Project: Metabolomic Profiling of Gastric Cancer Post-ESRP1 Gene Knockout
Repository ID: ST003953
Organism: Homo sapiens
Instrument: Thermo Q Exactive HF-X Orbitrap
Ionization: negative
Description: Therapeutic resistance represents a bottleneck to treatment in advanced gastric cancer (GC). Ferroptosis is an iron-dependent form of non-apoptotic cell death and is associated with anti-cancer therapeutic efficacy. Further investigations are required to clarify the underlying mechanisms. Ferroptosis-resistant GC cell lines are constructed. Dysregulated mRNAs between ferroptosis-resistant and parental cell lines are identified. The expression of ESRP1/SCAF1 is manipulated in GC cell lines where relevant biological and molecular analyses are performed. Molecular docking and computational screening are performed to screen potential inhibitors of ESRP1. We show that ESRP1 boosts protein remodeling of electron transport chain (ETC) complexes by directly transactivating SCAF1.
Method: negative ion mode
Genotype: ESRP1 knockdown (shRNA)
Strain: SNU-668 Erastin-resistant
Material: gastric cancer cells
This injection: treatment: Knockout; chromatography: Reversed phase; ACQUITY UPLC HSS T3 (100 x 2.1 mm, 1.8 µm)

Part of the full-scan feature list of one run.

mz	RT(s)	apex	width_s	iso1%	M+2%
115.9148	409	4.1e5	10	-	-
741.5023	409	3.3e5	2	-	-
416.6654	409	2.9e5	6	-	-
86.0060	409	5.4e5	22	-	-
158.9668	410	6.8e5	9	-	-
209.0943	410	6.4e5	21	-	-
119.9714	410	4.1e5	13	-	-
341.1786	410	4.1e5	26	-	-
159.0125	410	1.3e6	50	-	-
146.9583	410	6.7e5	8	-	-
199.0187	410	5.1e5	40	-	-
465.3035	411	8.7e5	9	29	-
261.8669	411	3.8e5	10	-	-
226.9625	411	2.9e5	9	-	-
115.9245	411	5.3e5	16	-	-
179.9458	411	3.4e5	30	-	-
191.8544	412	3.2e5	14	-	-
885.5489	412	3.2e5	18	-	-
158.9674	412	6.6e5	11	-	-
146.9576	412	6.1e5	2	-	-
128.9586	413	1.5e6	37	-	-
158.9819	413	7.2e5	21	-	-
115.9236	413	5.4e5	9	-	-
762.5057	413	4.1e5	5	-	-
179.8397	413	3.1e6	45	-	-
148.9693	413	1.7e6	50	-	-
171.8308	413	4.7e5	26	-	-
543.6268	413	3.2e5	5	-	-
396.0920	413	3.1e5	12	-	-
243.1964	413	3.0e5	9	-	-
82.9780	414	3.6e5	15	-	-
130.9280	415	1.0e6	36	-	-
384.7177	415	3.3e5	16	-	-
296.8006	415	3.3e5	18	-	-
158.9849	415	3.1e5	6	-	-
134.9000	415	2.9e5	5	-	-
132.8668	416	3.1e6	9	-	-
720.4969	416	1.4e6	3	48	25
146.9582	416	8.2e5	11	-	-
158.9668	416	7.3e5	13	-	-
